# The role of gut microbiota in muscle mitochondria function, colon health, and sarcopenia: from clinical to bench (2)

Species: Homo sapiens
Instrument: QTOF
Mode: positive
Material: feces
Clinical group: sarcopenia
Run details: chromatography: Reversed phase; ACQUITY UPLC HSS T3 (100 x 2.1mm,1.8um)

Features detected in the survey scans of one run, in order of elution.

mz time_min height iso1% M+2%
345.213 2.80 1.5e3 - -
201.159 2.80 1.3e3 - -
143.073 2.80 9.1e2 - -
300.191 2.80 7.5e2 - -
117.070 2.80 6.8e2 - -
332.217 2.80 4.8e2 - -
486.222 2.80 3.9e2 - -
314.138 2.81 7.5e2 - -
132.081 2.81 5.8e2 - -
117.057 2.81 5.4e2 - -
201.070 2.81 5.2e2 - -
315.140 2.81 4.5e2 - -
111.080 2.81 3.2e2 - -
367.194 2.81 3.0e2 - -
389.207 2.81 2.9e2 - -
310.147 2.82 1.0e3 32 -
634.295 2.82 9.5e2 29 -
318.202 2.82 6.5e2 - -
293.221 2.82 5.8e2 - -
298.175 2.83 7.8e2 - -
293.149 2.83 3.0e2 - -
442.197 2.84 8.2e2 - -
146.060 2.84 3.8e2 - -
199.095 2.84 2.9e2 - -
488.238 2.85 1.3e3 29 -
363.163 2.85 1.2e3 - -
358.207 2.85 1.2e3 - -
314.175 2.85 5.0e2 - -
71.953 2.85 3.9e2 - -
267.121 2.85 3.9e2 - -
136.922 2.85 3.4e2 - -
360.210 2.86 1.2e3 - -
188.070 2.87 1.4e3 - -
318.192 2.87 1.1e3 - -
204.139 2.87 5.2e2 - -
482.309 2.87 3.3e2 - -
256.964 2.88 1.5e3 - -
307.177 2.88 8.1e2 - -
389.254 2.89 4.1e2 - -
338.967 2.89 3.1e2 - -
70.065 2.89 2.8e2 - -
291.173 2.91 8.7e2 - -
296.135 2.91 5.6e2 - -
84.081 2.91 3.6e2 - -
303.134 2.92 4.2e2 - -
234.133 2.93 1.4e3 - -
217.098 2.93 6.8e2 - -
256.116 2.93 6.7e2 - -
171.095 2.93 6.0e2 - -
207.149 2.93 4.0e2 - -
191.023 2.93 2.9e2 - -
263.139 2.94 1.4e3 22 -
191.155 2.94 9.5e2 - -
403.270 2.94 4.5e2 - -
162.055 2.95 1.6e3 - -
208.060 2.95 8.0e2 - -
230.043 2.95 6.3e2 - -
243.121 2.95 5.1e2 - -
187.180 2.95 3.7e2 - -
308.222 2.96 5.9e2 - -
541.337 2.96 4.5e2 - -
465.262 2.96 4.4e2 - -
97.065 2.97 4.1e2 - -
139.075 2.97 4.1e2 - -
93.070 2.97 3.3e2 - -
171.966 2.97 3.2e2 - -
255.075 2.97 2.7e2 - -
233.092 2.98 6.0e2 - -
141.005 2.98 2.3e2 - -
90.056 2.99 8.2e2 - -
196.095 2.99 8.1e2 - -
328.186 2.99 6.3e2 - -
114.092 2.99 2.6e2 - -
174.113 2.99 1.0e3 - -
156.102 2.99 5.0e2 - -
167.070 2.99 3.1e2 - -
189.052 2.99 3.0e2 - -
316.186 3.00 1.6e3 - -
340.211 3.00 9.1e2 - -
112.953 3.00 3.2e2 - -
383.233 3.01 9.4e2 - -
149.060 3.01 4.0e2 - -
330.191 3.02 8.0e2 - -
206.044 3.02 3.8e2 - -
113.097 3.03 1.2e3 - -
209.079 3.03 7.6e2 - -
218.175 3.03 5.4e2 - -
300.158 3.03 4.1e2 - -
183.077 3.03 3.6e2 - -
304.166 3.03 3.4e2 - -
235.095 3.03 3.2e2 - -
123.081 3.03 3.0e2 - -
71.049 3.03 2.8e2 - -
229.062 3.04 9.1e2 - -
217.155 3.04 8.9e2 - -
95.086 3.04 7.8e2 - -
113.986 3.04 5.8e2 - -
283.065 3.04 5.2e2 - -
77.039 3.04 3.0e2 - -
281.098 3.04 2.6e2 - -
